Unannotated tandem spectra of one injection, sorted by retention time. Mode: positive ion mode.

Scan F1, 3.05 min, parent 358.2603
86.0661   100%
87.0695   6%
120.0539   2%
129.0773   2%
132.0764   4%
199.1609   64%
200.1640   6%
227.1577   7%
245.1698   14%
246.1711   2%

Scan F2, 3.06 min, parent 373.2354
70.0333   3%
86.0660   70%
87.0245   5%
87.0701   4%
97.9942   5%
109.9960   5%
113.0796   5%
120.0546   10%
129.0768   3%
138.0675   11%
141.0775   53%
142.0796   4%
144.0781   3%
146.0935   30%
155.0949   69%
156.0979   7%
166.0643   28%
167.0676   3%
169.0749   3%
171.0915   3%
182.1311   3%
183.0923   64%
184.0956   6%
194.0606   6%
200.1203   100%
201.1050   16%
211.0890   11%
226.0896   25%
227.0942   3%
228.1170   13%
229.1362   7%
243.1171   11%
260.1458   5%
269.1707   4%
296.1849   4%
339.1814   7%

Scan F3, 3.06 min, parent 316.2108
86.0660   100%
87.0699   6%
143.0931   68%
144.0966   4%
146.0937   99%
147.0976   6%
171.0910   15%
203.1205   35%
204.1236   3%

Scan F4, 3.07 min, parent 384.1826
70.0325   2%
83.0308   3%
84.0138   5%
86.0658   36%
87.0682   3%
101.0421   3%
103.0254   6%
116.0435   2%
120.0540   100%
121.0574   10%
129.0757   4%
131.0924   16%
136.0508   3%
146.0941   12%
158.0719   3%
166.0635   23%
175.0668   2%
180.1162   4%
191.0986   12%
196.1241   5%
197.1088   20%
208.0791   6%
214.1376   3%
225.1059   5%
237.1052   3%
242.1346   3%
256.1510   27%
257.1373   8%
274.1624   3%

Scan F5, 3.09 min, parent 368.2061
70.0333   6%
86.0660   15%
108.0170   6%
120.0539   25%
121.0581   4%
122.0695   4%
129.0768   9%
136.0376   30%
136.0871   26%
146.0692   4%
158.0687   4%
164.0842   29%
165.0819   5%
166.0636   4%
167.0561   4%
170.0779   4%
175.0958   5%
183.1268   5%
184.0543   6%
187.0892   4%
191.0951   4%
206.1107   8%
233.1454   10%
235.1005   4%
237.1022   5%
245.0573   4%
253.1143   10%
279.1586   10%
281.1694   16%
282.1701   4%
287.1393   11%
288.1545   6%
321.1767   5%
338.1964   13%
366.2050   17%
368.2073   100%

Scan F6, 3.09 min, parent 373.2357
70.0323   5%
86.0660   92%
87.0251   3%
87.0703   6%
88.0092   4%
113.0802   5%
120.0551   20%
129.0765   3%
138.0670   11%
141.0782   30%
142.0791   4%
146.0932   59%
147.0974   6%
155.0950   36%
156.0785   19%
166.0639   19%
169.0748   3%
170.0736   4%
171.0832   5%
180.0820   6%
183.0921   41%
184.0779   4%
197.1095   3%
200.1198   66%
201.1043   100%
202.1072   10%
211.0883   4%
226.0908   10%
228.1181   4%
229.1019   9%
229.1375   8%
243.1207   3%
261.1298   13%
269.1719   5%
277.1423   7%
339.1808   6%

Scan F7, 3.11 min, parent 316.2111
70.0327   3%
75.0230   5%
86.0659   86%
87.0686   4%
110.0434   5%
120.0547   3%
143.0936   100%
144.0966   6%
146.0934   29%
166.0394   3%
171.0911   3%
227.0406   5%
245.0547   6%
251.1354   5%
263.0624   2%

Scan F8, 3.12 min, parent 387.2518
83.0288   4%
84.0141   11%
84.0505   4%
86.0658   100%
102.0256   14%
113.0429   4%
116.0434   10%
120.0545   10%
129.0400   13%
129.0765   7%
131.0919   25%
136.0508   4%
141.0406   5%
146.0925   44%
147.0964   5%
152.0833   6%
155.0565   4%
158.0690   11%
169.1124   7%
170.0974   16%
171.0991   4%
175.0982   8%
184.1146   6%
195.0919   4%
196.1242   12%
197.1088   48%
198.1115   7%
208.0784   9%
214.1384   8%
215.1204   51%
216.1214   5%
225.1059   14%
242.1344   6%
243.1173   5%
256.1493   21%
257.1342   19%

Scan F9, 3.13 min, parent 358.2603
70.0320   3%
74.0279   2%
86.0660   100%
87.0694   5%
120.0551   2%
129.0770   2%
142.0980   10%
146.0935   41%
152.0829   2%
169.1112   5%
187.1237   25%
197.1085   5%
199.1608   32%
200.1638   2%
215.1191   2%
227.1575   3%
243.1542   7%
245.1703   10%
247.1494   11%

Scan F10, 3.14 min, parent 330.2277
70.0327   3%
86.0659   100%
87.0684   4%
110.0438   3%
120.0539   6%
146.0936   63%
147.0970   3%
157.1103   49%
158.1129   3%
185.1084   5%
217.1358   13%

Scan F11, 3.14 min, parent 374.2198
70.0315   7%
86.0658   53%
87.0700   3%
98.0285   3%
106.0395   4%
110.0442   6%
113.0806   3%
120.0538   21%
129.0769   4%
131.0577   4%
136.0495   5%
138.0642   4%
141.0789   12%
144.0773   5%
146.0932   41%
147.0929   3%
155.0579   4%
155.0941   6%
156.0781   22%
166.0647   7%
169.1137   4%
183.0930   24%
183.1293   4%
184.0753   6%
197.1054   4%
201.1031   100%
202.1067   9%
211.1256   3%
226.0833   3%
229.1019   9%
229.1377   8%
231.0755   3%
243.1181   3%
253.1503   6%
261.1284   9%
372.1811   14%

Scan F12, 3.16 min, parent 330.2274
86.0660   100%
87.0690   6%
146.0935   82%
147.0968   5%
157.1105   58%
158.1142   3%
185.1081   8%
217.1364   12%
259.1858   2%

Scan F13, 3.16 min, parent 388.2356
84.0145   8%
86.0659   100%
87.0694   6%
102.0264   16%
103.0288   2%
120.0540   72%
129.0395   5%
129.0754   3%
132.0764   3%
141.0399   4%
146.0934   43%
147.0977   4%
152.0828   3%
157.1107   3%
166.0653   8%
170.0970   6%
181.1128   4%
197.1098   49%
198.1125   7%
199.1618   21%
213.0606   6%
215.1207   53%
216.1233   7%
225.1050   6%
227.1544   3%
231.0724   6%
233.1481   13%
243.1172   5%
249.0903   3%
253.1506   3%
255.1566   3%
257.1337   15%
259.1887   4%
279.1565   13%

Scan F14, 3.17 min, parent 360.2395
74.0281   9%
86.0659   80%
87.0695   3%
101.0424   7%
120.0535   3%
125.0811   8%
129.0762   5%
141.1133   5%
142.0980   36%
143.0964   5%
146.0936   100%
147.0970   8%
152.0832   17%
169.1121   20%
187.1237   93%
188.1268   8%
197.1084   12%
215.1212   11%
229.1374   8%
247.1492   31%
248.1525   3%
257.1350   4%

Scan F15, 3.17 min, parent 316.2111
72.0489   6%
84.0485   4%
86.0661   100%
87.0688   7%
110.0427   6%
112.0608   3%
120.0540   16%
124.0132   4%
129.0758   6%
130.0379   7%
132.0177   4%
132.0772   5%
133.0388   4%
134.0363   4%
143.0941   65%
144.0981   7%
146.0389   7%
146.0940   28%
147.0960   4%
155.0948   4%
157.0518   6%
158.0347   3%
165.0835   4%
170.0255   5%
171.0917   12%
175.0652   6%
185.0495   4%
197.0753   4%
201.1043   5%
203.1184   3%
222.0774   5%
223.1439   4%
228.0974   4%
249.0903   4%
253.1477   6%
298.1461   5%

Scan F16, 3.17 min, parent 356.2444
70.0327   15%
84.0138   4%
84.0496   2%
86.0658   35%
116.0439   2%
120.0542   3%
129.0763   4%
132.0771   5%
142.0977   5%
146.0937   28%
152.0844   3%
169.1119   4%
183.1289   13%
187.1239   15%
197.1095   10%
211.1266   4%
243.1536   100%
244.1566   11%
245.1609   3%
247.1477   6%
356.2428   3%

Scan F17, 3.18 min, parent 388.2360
84.0133   9%
86.0659   100%
87.0682   4%
102.0262   16%
120.0542   11%
141.0406   2%
146.0933   49%
147.0960   5%
152.0839   2%
170.0952   6%
197.1087   49%
198.1121   6%
199.1605   11%
215.1208   50%
216.1238   6%
225.1057   6%
243.1169   9%
257.1339   26%
258.1375   4%
386.1951   17%

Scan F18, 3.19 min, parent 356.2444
70.0325   25%
86.0660   22%
116.0454   3%
120.0543   4%
126.0293   3%
128.0098   2%
129.0763   4%
146.0934   16%
183.1286   21%
184.1303   3%
197.1091   2%
211.1266   6%
243.1541   100%
244.1565   10%
245.1611   2%
356.2462   2%

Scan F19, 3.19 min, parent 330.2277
70.0324   5%
86.0659   100%
91.0241   4%
103.0237   5%
109.0730   6%
112.9946   4%
114.0632   5%
120.0553   19%
121.0378   5%
129.0766   7%
130.0373   6%
136.0342   5%
146.0945   59%
147.0957   7%
151.0543   4%
157.1105   86%
162.0307   4%
167.0614   5%
172.1104   8%
173.1057   5%
175.0548   4%
182.0748   4%
184.0509   4%
186.1133   4%
187.0798   4%
196.0726   4%
207.0877   5%
217.1369   6%
218.1459   5%
230.0981   4%
235.0870   4%
239.0982   4%
243.0769   4%
269.0985   5%
311.1858   4%
312.1047   4%

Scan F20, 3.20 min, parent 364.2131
84.0508   3%
86.0659   49%
87.0708   5%
91.0234   3%
114.0660   3%
120.0544   100%
121.0395   4%
121.0575   10%
129.0778   5%
130.0394   2%
135.0565   2%
137.0186   2%
154.0255   3%
156.0791   3%
157.0534   4%
157.1101   53%
158.0390   3%
158.1142   3%
163.0530   8%
166.0635   4%
175.0634   3%
180.0805   60%
181.0812   4%
183.0978   2%
183.1303   3%
184.0772   13%
185.0500   3%
185.0800   5%
185.1070   4%
193.1085   6%
202.0880   9%
203.0909   7%
211.1226   3%
234.1034   2%
251.1236   5%
253.1472   3%

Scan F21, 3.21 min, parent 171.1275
72.0121   100%
80.9610   5%
83.0540   30%
89.0407   23%
91.0203   3%
171.1279   20%

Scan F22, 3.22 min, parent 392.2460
86.0660   26%
103.0260   2%
120.0542   100%
121.0576   9%
180.0810   5%
233.1473   35%
234.1515   4%
245.1700   4%
261.1436   2%
279.1559   4%

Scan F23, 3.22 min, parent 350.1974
72.0481   2%
84.0493   2%
86.0658   19%
98.9550   2%
102.0212   2%
103.0254   7%
104.0284   2%
105.0405   4%
116.0462   2%
117.0438   2%
118.0376   2%
120.0537   100%
121.0574   8%
131.0224   4%
132.0556   7%
136.0366   5%
137.0211   5%
138.0250   3%
143.0931   16%
146.0935   17%
147.0974   2%
157.0743   2%
166.0623   2%
177.0803   3%
180.0804   7%
181.0861   4%
184.0514   5%
191.0942   3%
192.0487   3%
192.0821   7%
199.0952   2%
203.1172   4%
205.0734   2%
207.0872   3%
223.1363   2%
273.1418   2%

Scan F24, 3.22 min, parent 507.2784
86.0658   55%
87.0701   3%
110.0450   4%
120.0544   47%
129.0767   4%
136.0491   7%
141.0786   8%
152.0363   3%
155.0592   3%
155.0945   8%
156.0795   4%
166.0644   9%
180.0798   7%
183.0920   14%
187.0869   4%
200.1194   23%
201.1043   100%
202.1086   11%
211.0901   4%
212.0743   4%
217.0781   5%
228.1175   16%
229.1010   33%
230.1044   5%
233.1464   11%
234.1085   6%
235.0914   5%
243.1527   6%
245.0745   4%
245.1067   3%
262.1052   6%
263.0878   4%
263.1212   5%
279.1551   19%
280.1585   4%
358.1588   3%

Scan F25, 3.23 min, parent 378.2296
72.0484   3%
86.0657   13%
103.0253   3%
120.0541   100%
121.0581   7%
144.0564   9%
146.0933   45%
147.0952   2%
155.0934   2%
159.0678   2%
162.0688   22%
163.0743   2%
171.1270   6%
173.1069   12%
180.0812   5%
183.0933   2%
183.1291   3%
207.0937   55%
208.0981   3%
233.1322   13%
235.0920   4%

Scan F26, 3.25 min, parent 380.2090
72.0489   2%
86.0660   13%
103.0249   3%
110.0432   3%
120.0542   100%
121.0578   9%
144.0561   3%
146.0934   26%
156.1163   3%
162.0690   9%
173.1063   9%
180.0803   6%
183.0905   2%
183.1285   5%
207.0940   17%
208.0980   3%
219.1310   5%
233.1334   11%
378.2265   7%

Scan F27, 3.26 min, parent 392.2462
70.0326   3%
86.0660   23%
103.0258   2%
120.0543   100%
121.0578   8%
176.0857   3%
180.0814   4%
199.1607   2%
221.1104   8%
233.1472   17%
234.1488   2%
245.1705   3%
277.1409   8%

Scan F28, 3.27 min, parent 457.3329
70.0327   5%
72.0497   10%
86.0661   81%
87.0676   4%
112.0604   4%
116.0422   5%
120.0538   36%
129.0762   5%
132.0760   9%
146.0940   4%
165.0802   5%
171.0919   3%
180.0787   4%
181.0744   4%
183.0908   8%
183.1281   30%
184.0543   5%
185.1445   100%
186.1483   13%
187.1229   6%
197.1069   4%
198.1658   4%
199.1611   48%
200.1647   4%
211.1271   13%
213.1405   62%
214.1443   8%
227.1587   21%
228.0689   3%
229.1389   4%
231.0926   3%
231.1539   6%
235.1165   4%
245.1698   40%
246.1759   5%
342.2265   5%

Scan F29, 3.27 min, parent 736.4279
86.0660   5%
120.0552   4%
129.0769   18%
169.1100   3%
197.1096   4%
198.1052   3%
211.1255   2%
216.1173   26%
217.1198   3%
225.1065   6%
229.1373   2%
233.1489   2%
243.1179   8%
329.2072   5%
330.1572   8%
372.1819   3%
378.1921   4%
378.2270   5%
380.2427   100%
381.2461   23%
382.2490   5%
383.2233   3%
386.1966   18%
407.2511   2%
412.2147   2%
416.2101   4%
440.2446   2%
458.2549   7%
553.3317   6%
571.3445   10%
572.3389   4%
736.4235   14%

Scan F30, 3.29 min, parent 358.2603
69.0371   2%
72.0486   17%
86.0660   100%
87.0693   7%
146.0938   56%
147.0970   3%
183.0912   6%
185.1440   54%
186.1477   4%
213.1415   8%
245.1689   11%

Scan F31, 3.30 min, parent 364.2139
86.0661   9%
103.0256   3%
120.0542   100%
121.0571   8%
146.0935   31%
147.0975   2%
157.1106   4%
191.0982   13%
217.1358   6%
219.0943   3%

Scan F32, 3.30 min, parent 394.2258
70.0331   2%
74.0281   4%
86.0662   19%
103.0250   5%
120.0543   100%
121.0585   11%
129.0768   3%
146.0926   45%
147.0960   3%
158.0731   4%
159.0685   7%
166.0636   2%
169.1114   6%
176.0859   51%
177.0900   6%
186.0693   7%
187.1245   4%
197.1075   7%
221.1111   17%
222.1132   5%
223.0776   5%
229.1363   7%
231.0950   3%
233.1466   2%
247.1483   12%
249.1082   3%
257.0531   2%
277.1325   2%

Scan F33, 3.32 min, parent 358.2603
72.0484   38%
73.0509   2%
86.0662   100%
87.0698   9%
120.0558   4%
128.0075   2%
146.0937   67%
157.1492   3%
183.1265   2%
185.1443   73%
186.1478   8%
199.1607   7%
213.1411   11%
259.1859   16%
260.1878   2%

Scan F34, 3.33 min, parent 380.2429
70.0330   2%
80.0182   1%
84.0142   1%
86.0657   11%
91.0209   1%
102.0256   2%
108.0174   1%
110.0430   2%
120.0545   5%
127.0598   3%
132.0765   4%
136.0868   5%
155.0584   6%
156.0610   1%
164.0845   9%
183.1300   1%
184.0518   1%
191.0981   1%
197.1069   1%
199.1612   8%
200.1649   1%
206.1103   2%
222.1107   1%
227.1575   4%
233.1471   1%
243.1161   1%
253.0787   1%
256.1156   1%
267.1491   1%
268.1504   1%
272.1481   1%
284.1112   3%
293.1755   3%
321.1705   1%
346.1642   1%
380.2427   100%

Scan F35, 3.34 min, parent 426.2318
86.0663   12%
103.0257   2%
120.0542   100%
121.0573   10%
143.0945   2%
166.0639   3%
180.0808   2%
221.1110   2%
233.1476   14%
234.1523   3%
267.1333   8%
279.1567   6%

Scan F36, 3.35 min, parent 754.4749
70.0326   3%
86.0658   3%
155.0584   10%
183.1285   2%
187.0508   5%
199.1611   15%
211.1255   3%
227.1579   20%
228.1617   3%
243.1179   8%
256.1143   3%
261.1304   4%
284.1106   28%
285.1131   4%
302.1226   3%
318.1538   4%
340.2503   3%
369.2044   3%
397.2000   10%
398.2027   2%
415.2117   100%
416.2146   22%
417.2161   3%
528.2999   17%
529.3032   5%
623.3740   2%
754.4742   8%

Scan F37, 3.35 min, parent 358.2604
72.0489   20%
83.0194   2%
86.0663   100%
87.0704   4%
120.0543   3%
146.0937   48%
185.1446   68%
186.1480   9%
213.1411   14%
245.1724   7%

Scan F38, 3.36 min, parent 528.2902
86.0655   13%
95.0556   7%
109.0737   15%
120.0549   25%
135.0922   7%
137.0725   7%
147.0936   7%
149.1080   14%
151.0884   8%
154.9877   8%
155.0834   20%
163.0899   6%
171.0878   6%
221.1116   6%
227.1099   7%
229.1267   100%
230.1292   17%
238.1628   6%
243.1523   7%
259.1884   7%
269.1598   49%
270.1639   14%
277.2031   36%
278.2060   8%
309.0956   9%
349.1301   11%
349.2294   6%
351.2430   45%
352.1442   12%
352.2463   15%
367.2392   9%
369.2539   24%
374.1640   7%
392.1742   20%
431.2138   10%
492.2729   6%

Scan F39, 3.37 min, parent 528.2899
86.0659   20%
95.0567   10%
109.0728   13%
120.0539   35%
149.1088   12%
151.0901   10%
154.9883   15%
155.0838   17%
161.1095   12%
165.1036   10%
171.0923   15%
172.9992   16%
173.0977   10%
179.1225   9%
185.1093   17%
196.1137   9%
221.1109   11%
227.1104   11%
229.1261   100%
230.1301   17%
243.1535   28%
269.1600   53%
270.1635   11%
275.1886   16%
277.2016   41%
309.0975   16%
320.2479   10%
349.2248   9%
351.2424   73%
352.1432   26%
352.2460   19%
367.2378   12%
369.2539   22%
370.1508   11%
392.1750   23%
431.2122   13%

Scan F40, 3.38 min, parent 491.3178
70.0324   16%
72.0487   12%
86.0662   58%
87.0689   5%
116.0428   5%
120.0544   100%
121.0567   12%
166.0639   17%
180.0815   7%
183.0907   6%
183.1278   32%
184.0515   8%
184.1365   6%
185.1456   31%
186.1481   6%
197.1104   4%
199.1603   58%
200.1617   11%
211.1250   31%
213.1415   20%
217.1150   27%
219.1308   14%
227.1574   33%
228.1588   5%
231.1537   10%
233.1485   47%
234.1496   9%
245.1123   12%
247.1284   10%
261.1434   21%
262.1488   4%
265.1388   23%
277.1422   4%
279.1563   20%
280.1611   5%
324.2168   7%

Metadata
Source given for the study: Several mushrooms species
Mass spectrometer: impact HD
Study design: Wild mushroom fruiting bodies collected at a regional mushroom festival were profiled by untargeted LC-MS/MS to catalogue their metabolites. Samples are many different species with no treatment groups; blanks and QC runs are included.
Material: mushroom fruiting body tissue
Extract: methanol
Setting: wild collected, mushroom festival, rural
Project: Mount Pisgah Mushrooms 2019 Samples
